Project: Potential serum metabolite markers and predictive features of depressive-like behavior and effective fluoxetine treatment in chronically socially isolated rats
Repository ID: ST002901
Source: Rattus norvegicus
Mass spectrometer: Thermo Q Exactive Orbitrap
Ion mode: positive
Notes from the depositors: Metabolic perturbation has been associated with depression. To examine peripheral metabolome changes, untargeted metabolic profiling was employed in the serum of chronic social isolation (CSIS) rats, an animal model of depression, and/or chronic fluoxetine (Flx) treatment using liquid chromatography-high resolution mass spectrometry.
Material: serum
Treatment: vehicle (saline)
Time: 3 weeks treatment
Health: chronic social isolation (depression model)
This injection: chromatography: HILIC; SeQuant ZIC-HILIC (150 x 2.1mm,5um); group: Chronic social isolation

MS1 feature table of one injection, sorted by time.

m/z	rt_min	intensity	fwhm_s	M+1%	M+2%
199.180	18.25	5.7e4	679	-	-
178.122	18.25	5.3e4	76	-	-
83.080	18.25	4.5e4	46	-	-
520.507	18.25	3.5e4	373	-	-
137.071	18.25	3.3e4	109	-	-
165.046	18.25	2.8e4	50	-	-
204.123	18.25	2.7e4	399	-	-
150.091	18.25	2.6e4	158	-	-
177.046	18.25	2.5e4	66	-	-
102.034	18.25	2.3e4	26	-	-
257.303	18.25	2.2e4	142	-	-
189.080	18.25	2.1e4	99	-	-
193.143	18.25	2.1e4	83	-	-
106.086	18.25	2.1e4	175	-	-
224.065	18.25	2.0e4	102	-	-
152.036	18.25	2.0e4	152	-	-
134.060	18.25	1.9e4	149	-	-
147.084	18.25	1.9e4	106	-	-
153.102	18.25	1.9e4	63	-	-
238.027	18.25	1.8e4	40	-	-
162.091	18.25	1.8e4	46	-	-
107.967	18.31	4.9e4	152	-	-
232.118	18.31	2.3e4	93	-	-
161.128	18.53	5.9e4	23	-	-
206.152	18.58	1.1e6	20	21	-
102.055	18.64	2.5e5	23	6	-
123.091	18.64	2.9e4	36	-	-
156.149	18.69	2.1e5	13	-	-
76.039	18.69	1.9e5	23	-	-
132.003	18.69	3.6e4	112	-	-
143.081	18.69	3.1e4	260	-	-
113.060	18.69	2.1e4	139	-	-
128.070	18.75	3.5e5	178	-	-
141.113	18.75	2.9e5	33	-	-
130.134	18.75	2.2e5	13	-	-
90.977	18.75	2.1e5	261	-	-
158.964	18.75	9.7e4	159	-	-
113.107	18.75	6.1e4	17	-	-
172.144	18.75	4.2e4	30	-	-
216.922	18.75	3.0e4	149	-	-
83.072	18.75	2.7e4	66	-	-
394.300	18.75	2.4e4	122	-	-
376.320	18.75	2.2e4	244	-	-
126.102	18.86	5.9e5	17	8	-
60.056	18.86	2.5e5	43	-	-
109.076	18.86	1.5e5	20	-	-
117.138	18.91	3.3e5	23	7	-
102.055	18.91	2.6e5	46	-	-
88.050	18.91	4.1e4	373	-	-
82.945	18.97	2.5e4	148	-	-
148.935	18.97	1.9e4	122	-	-
252.126	19.03	4.8e4	13	-	-
83.080	19.03	3.3e4	26	-	-
100.079	19.03	3.1e4	102	-	-
126.127	19.03	2.8e4	92	-	-
362.925	19.03	1.8e4	56	-	-
317.218	19.08	2.9e4	13	-	-
161.165	19.14	3.2e4	16	-	-
141.066	19.14	2.8e4	271	-	-
188.175	19.19	5.2e5	16	8	-
874.446	19.19	1.8e5	23	67	-
874.195	19.19	1.1e5	23	168	-
146.165	19.25	1.5e6	122	8	-
129.138	19.25	2.5e5	158	-	-
76.039	19.25	2.0e5	30	-	-
135.003	19.25	1.3e5	145	-	-
123.091	19.25	3.5e4	92	-	-
126.091	19.25	3.3e4	152	-	-
879.941	19.25	2.6e4	16	78	-
174.160	19.25	1.8e4	16	-	-
171.149	19.30	4.4e5	892	-	-
84.057	19.30	3.8e5	56	-	-
141.113	19.30	3.0e5	20	-	-
61.029	19.30	1.8e5	33	-	-
112.112	19.30	1.1e5	198	-	-
80.948	19.30	6.1e4	148	-	-
154.086	19.30	2.9e4	284	-	-
270.977	19.30	2.7e4	86	-	-
122.060	19.30	2.4e4	518	-	-
113.963	19.30	2.1e4	122	-	-
98.984	19.30	1.8e4	36	-	-
89.079	19.41	5.8e4	730	-	-
213.983	19.41	2.1e4	139	-	-
101.061	19.41	1.8e4	63	-	-
252.126	19.46	4.1e4	13	-	-
225.196	19.46	2.0e4	66	-	-
113.090	19.52	1.0e5	10	-	-
72.044	19.52	2.6e4	600	-	-
218.186	19.52	2.4e4	13	-	-
240.106	19.57	1.0e5	227	-	-
113.084	19.57	8.9e4	10	-	-
83.052	19.57	7.1e4	43	-	-
77.070	19.57	3.7e4	670	-	-
256.175	19.63	2.5e4	99	-	-
112.082	19.68	2.6e5	16	-	-
112.080	19.68	5.5e4	16	-	-
83.080	19.68	4.1e4	72	-	-
113.084	19.74	5.5e5	16	-	-
285.088	19.74	3.2e5	13	-	-
136.087	19.74	3.0e5	13	-	-
287.086	19.74	1.1e5	16	-	-
134.069	19.74	9.8e4	20	-	-
325.091	19.74	7.8e4	13	-	-
68.050	19.74	5.7e4	20	-	-
96.057	19.74	4.0e4	26	-	-
174.008	19.74	3.5e4	13	-	-
95.057	19.74	2.7e4	20	-	-
208.133	19.74	1.8e4	86	-	-
188.175	19.79	1.0e6	13	9	-
215.035	19.79	2.9e5	23	9	46
141.113	19.79	2.5e5	30	-	-
238.109	19.79	4.8e4	211	-	-
119.060	19.79	2.7e4	135	-	-
165.112	19.79	2.2e4	56	-	-
112.097	19.79	2.2e4	16	-	-
202.107	19.79	1.9e4	198	-	-
122.079	19.85	7.5e4	617	-	-
128.062	19.85	2.7e4	92	-	-
195.993	19.85	1.9e4	175	-	-
90.056	19.85	1.8e4	26	-	-
103.123	19.90	6.7e4	16	-	-
238.115	19.90	2.7e4	297	-	-
133.032	19.90	2.3e4	129	-	-
238.027	19.90	2.0e4	20	-	-
304.175	19.90	2.0e4	99	-	-
103.058	19.90	1.9e4	76	-	-
209.138	19.96	4.3e4	479	-	-
299.182	19.96	2.6e4	59	-	-
159.149	20.01	1.9e5	13	-	-
69.045	20.01	1.3e5	587	-	-
89.059	20.01	2.1e4	409	-	-
216.123	20.01	2.1e4	159	-	-
288.921	20.01	1.8e4	99	-	-
88.076	20.07	1.3e6	595	-	-
90.091	20.07	8.2e5	363	-	-
74.060	20.07	4.8e5	171	-	-
84.057	20.07	4.1e5	72	-	-
60.056	20.07	3.3e5	66	-	-
114.091	20.07	2.9e5	102	-	-
102.055	20.07	2.7e5	79	-	-
222.054	20.07	2.3e5	36	13	-
140.001	20.07	1.8e5	43	-	-
168.123	20.07	1.7e5	554	-	-
213.018	20.07	1.1e5	36	-	-
212.149	20.07	8.0e4	750	-	-
167.007	20.07	7.8e4	43	-	-
167.020	20.07	7.7e4	30	-	-
238.111	20.07	7.2e4	478	-	-
84.959	20.07	6.0e4	36	-	-
212.032	20.07	4.4e4	33	-	-
167.003	20.07	4.0e4	23	-	-
370.956	20.07	3.6e4	40	-	-
241.049	20.07	3.6e4	43	-	-
143.011	20.07	3.2e4	33	-	-
238.082	20.07	2.8e4	109	-	-
189.080	20.07	2.3e4	188	-	-
212.979	20.07	2.3e4	56	-	-
127.050	20.07	2.1e4	307	-	-
98.096	20.07	2.1e4	66	-	-
234.949	20.07	1.9e4	40	-	-
406.328	20.07	1.8e4	43	-	-
101.061	20.07	1.8e4	135	-	-
130.159	20.12	6.5e5	66	-	-
130.086	20.12	3.5e5	313	-	-
122.547	20.12	3.1e5	33	-	-
171.005	20.12	2.1e5	40	8	-
180.044	20.12	1.9e5	36	9	-
96.044	20.12	1.8e5	409	-	-
227.033	20.12	1.8e5	36	8	-
296.970	20.12	1.5e5	26	-	-
125.107	20.12	1.1e5	819	-	-
174.160	20.12	1.1e5	23	-	-
185.023	20.12	9.5e4	23	-	-
186.007	20.12	9.1e4	33	-	-
168.010	20.12	6.6e4	40	-	-
255.943	20.12	6.2e4	26	-	-
340.996	20.12	5.0e4	33	-	-
220.934	20.12	4.8e4	69	-	-
143.996	20.12	4.4e4	30	-	-
310.985	20.12	4.0e4	26	-	-
227.044	20.12	3.5e4	40	-	-
83.081	20.12	3.4e4	20	-	-
102.535	20.12	3.3e4	30	-	-
200.034	20.12	3.3e4	43	-	-
326.930	20.12	3.0e4	30	-	-
323.931	20.12	2.6e4	30	-	-
81.520	20.12	2.5e4	36	-	-
269.959	20.12	2.5e4	26	-	-
209.036	20.12	2.4e4	33	-	-
140.082	20.12	2.3e4	326	-	-
184.003	20.12	2.3e4	62	-	-
236.164	20.12	2.2e4	307	-	-
174.112	20.12	2.0e4	241	-	-
153.091	20.12	1.8e4	26	-	-
139.018	20.18	1.6e6	36	4	-
61.040	20.18	9.9e5	492	-	-
123.055	20.18	6.8e5	383	-	-
125.986	20.18	6.6e5	40	3	-
102.034	20.18	3.7e5	33	-	-
97.991	20.18	1.8e5	36	-	-
193.973	20.18	1.5e5	46	-	-
155.118	20.18	8.2e4	882	-	-
167.005	20.18	5.4e4	40	-	-
142.097	20.18	4.9e4	17	-	-
167.019	20.18	4.7e4	36	-	-
299.969	20.18	4.5e4	36	-	-
312.942	20.18	4.4e4	43	-	-
225.029	20.18	4.3e4	43	-	-
239.097	20.18	3.8e4	152	-	-
207.989	20.18	3.6e4	43	-	-
154.005	20.18	2.6e4	36	-	-
269.210	20.18	2.5e4	135	-	-
167.022	20.18	2.4e4	49	-	-
111.039	20.18	2.2e4	36	-	-
164.107	20.18	2.1e4	112	-	-
157.133	20.18	1.9e4	69	-	-
200.023	20.23	4.3e4	33	-	-
286.237	20.23	2.1e4	307	-	-
149.023	20.23	1.8e4	356	-	-
141.113	20.29	2.8e5	43	-	-
186.018	20.29	1.6e5	43	-	-
136.048	20.29	2.2e4	122	-	-
224.065	20.29	1.8e4	165	-	-
83.052	20.34	7.7e4	16	-	-
249.105	20.34	3.5e4	389	-	-
264.960	20.34	3.2e4	89	-	-
237.999	20.34	2.6e4	36	-	-
181.039	20.34	2.6e4	62	-	-
238.081	20.34	2.2e4	102	-	-
83.058	20.40	3.7e5	26	-	-
103.123	20.40	3.5e5	20	-	-
123.080	20.40	4.4e4	575	-	-
180.102	20.40	2.8e4	350	-	-
257.303	20.40	2.1e4	277	-	-
196.126	20.45	3.2e4	102	-	-
160.181	20.51	6.3e4	211	-	-
134.060	20.51	1.9e4	129	-	-
238.089	20.56	6.2e4	241	-	-
115.094	20.56	2.3e4	459	-	-
105.042	20.73	7.7e5	33	-	-
151.031	20.73	2.1e4	178	-	-
144.982	20.78	9.8e5	138	-	-
146.165	20.78	8.6e5	53	-	-
114.091	20.78	2.8e5	20	-	-
141.113	20.78	2.7e5	30	-	-
189.073	20.78	7.4e4	86	-	-
274.139	20.78	6.0e4	26	-	-
123.091	20.78	2.8e4	20	-	-
68.050	20.83	1.8e4	122	-	-
83.040	20.89	3.4e4	39	-	-
185.023	20.89	1.8e4	63	-	-
163.116	20.94	2.1e4	99	-	-
238.118	20.94	2.0e4	39	-	-
108.057	20.94	1.8e4	455	-	-
95.060	21.00	1.7e6	86	-	-
118.086	21.00	1.2e6	43	-	-
64.016	21.00	8.4e5	138	4	-
128.082	21.00	3.0e4	504	-	-
213.159	21.00	2.7e4	472	-	-
218.161	21.00	2.5e4	16	-	-
106.086	21.00	2.3e4	280	-	-
134.063	21.00	2.1e4	297	-	-
153.102	21.00	2.0e4	158	-	-
238.027	21.00	1.9e4	46	-	-
309.227	21.00	1.9e4	30	-	-
256.263	21.00	1.8e4	82	-	-
184.144	21.00	1.8e4	53	-	-
190.979	21.00	1.8e4	23	-	-
123.055	21.05	7.3e5	92	-	-
84.057	21.05	4.1e5	59	-	-
114.091	21.05	3.1e5	59	-	-
60.056	21.05	3.0e5	82	-	-
124.039	21.05	2.0e5	409	-	-
88.112	21.05	1.6e5	611	-	-
110.060	21.05	9.7e4	601	-	-
83.065	21.05	6.7e4	33	-	-
83.052	21.05	6.1e4	33	-	-
163.031	21.05	4.9e4	89	-	-
138.055	21.05	4.9e4	445	-	-
81.047	21.05	3.6e4	56	-	-
83.080	21.05	3.5e4	16	-	-
128.062	21.05	2.3e4	115	-	-
208.133	21.05	1.9e4	221	-	-
170.096	21.05	1.9e4	138	-	-
130.097	21.11	2.6e4	360	-	-
83.066	21.16	6.1e4	26	-	-
83.041	21.16	3.8e4	20	-	-
134.071	21.16	2.7e4	274	-	-
174.081	21.16	2.2e4	558	-	-
141.113	21.27	2.7e5	26	-	-
232.112	21.27	5.7e4	545	-	-
210.112	21.27	2.2e4	63	-	-
123.091	21.27	2.2e4	40	-	-
206.073	21.27	2.2e4	393	-	-
132.081	21.27	2.2e4	369	-	-
172.058	21.27	2.1e4	181	-	-
130.122	21.27	2.0e4	374	-	-
226.089	21.27	1.8e4	76	-	-
83.070	21.33	5.8e4	13	-	-
107.967	21.33	4.2e4	96	-	-
113.059	21.33	2.3e4	303	-	-
270.977	21.44	2.4e4	106	-	-
125.986	21.49	9.1e4	92	-	-
118.086	21.55	1.3e6	17	-	-
355.154	21.55	5.9e4	33	-	-
80.948	21.55	5.4e4	129	-	-
100.079	21.55	3.1e4	115	-	-
216.922	21.55	2.8e4	99	-	-
125.042	21.55	2.0e4	152	-	-
167.998	21.55	1.9e4	30	-	-
170.128	21.60	3.1e4	379	-	-
83.080	21.71	3.5e4	23	-	-
141.113	21.77	2.7e5	40	-	-
238.081	21.77	2.4e4	109	-	-
188.128	21.77	1.8e4	69	-	-
146.165	21.82	5.8e5	30	-	-
123.091	21.82	2.1e4	23	-	-
167.106	21.82	2.0e4	251	-	-
84.057	21.88	4.0e5	23	-	-
83.081	21.88	4.7e4	23	-	-
123.082	21.88	2.5e4	53	-	-
166.122	21.88	1.9e4	420	-	-
238.027	21.88	1.9e4	53	-	-
136.075	21.93	5.1e4	673	-	-
83.040	21.93	3.7e4	40	-	-
82.945	21.99	1.9e4	138	-	-
123.055	22.04	7.7e5	20	-	-
114.091	22.04	3.0e5	36	-	-
83.052	22.04	6.8e4	16	-	-
228.232	22.04	5.6e4	442	-	-
172.152	22.04	4.6e4	766	-	-
195.087	22.04	2.2e4	372	-	-
165.112	22.04	2.1e4	314	-	-
152.100	22.04	2.0e4	112	-	-
259.090	22.04	1.8e4	96	-	-
174.135	22.10	3.2e5	20	-	-
189.171	22.10	3.7e4	16	-	-
141.113	22.26	2.6e5	13	-	-
184.985	22.32	1.1e6	23	6	39
199.001	22.32	9.3e5	23	7	41
181.014	22.32	8.6e5	23	6	37
226.012	22.32	5.0e5	23	9	41
182.022	22.32	9.8e4	23	-	-
188.978	22.32	5.3e4	23	-	-
202.994	22.32	5.3e4	20	-	-
184.017	22.32	4.6e4	20	-	-
143.958	22.32	3.6e4	23	-	-
157.974	22.32	3.6e4	23	-	-
215.983	22.32	3.6e4	23	-	-
166.999	22.32	3.2e4	23	-	-
112.018	22.32	3.1e4	20	-	-
100.073	22.32	2.7e4	33	-	-
230.005	22.32	2.5e4	13	-	-
142.983	22.32	2.2e4	20	-	-
100.956	22.32	2.0e4	20	-	-
123.091	22.32	1.9e4	36	-	-
158.986	22.32	1.8e4	13	-	-
104.107	22.37	1.6e6	13	-	-
139.988	22.37	1.5e6	23	5	38
131.533	22.37	8.6e4	23	-	-
111.020	22.37	8.5e4	16	-	-
143.981	22.37	8.1e4	20	-	-
140.995	22.37	6.2e4	23	-	-
98.961	22.37	4.5e4	23	-	-
156.990	22.37	4.4e4	23	-	-
142.991	22.37	4.1e4	16	-	-
125.972	22.37	2.8e4	16	-	-
217.979	22.37	2.3e4	23	-	-
211.946	22.37	2.3e4	20	-	-
320.217	22.43	9.9e4	20	-	-
83.080	22.43	4.0e4	43	-	-
132.531	22.43	2.8e4	33	-	-
225.196	22.43	2.2e4	313	-	-
256.263	22.48	2.0e4	33	-	-
87.091	22.59	1.8e4	16	-	-
95.060	22.65	1.7e6	73	-	-
118.086	22.65	1.2e6	16	-	-
132.102	22.65	6.5e5	23	-	-
90.055	22.65	5.2e5	53	-	-
114.066	22.65	4.5e5	20	-	-
114.091	22.65	2.7e5	16	-	-
141.113	22.65	2.7e5	36	-	-
83.068	22.65	6.1e4	13	-	-
250.177	22.65	4.6e4	368	-	-
140.001	22.65	2.4e4	59	-	-
98.096	22.65	1.8e4	278	-	-
185.983	22.70	7.6e4	20	-	-
140.985	22.70	5.0e4	20	-	-
199.999	22.70	4.0e4	20	-	-
251.159	22.70	2.8e4	30	-	-
83.074	22.70	2.2e4	125	-	-
134.063	22.70	1.8e4	255	-	-
123.091	22.76	2.7e4	46	-	-
146.117	22.76	2.5e4	112	-	-
164.067	22.76	1.8e4	188	-	-
118.086	22.81	1.2e6	76	-	-
132.102	22.81	5.8e5	16	-	-
84.057	22.81	4.2e5	49	-	-
114.066	22.81	4.1e5	13	-	-
195.122	22.81	3.2e5	922	-	-
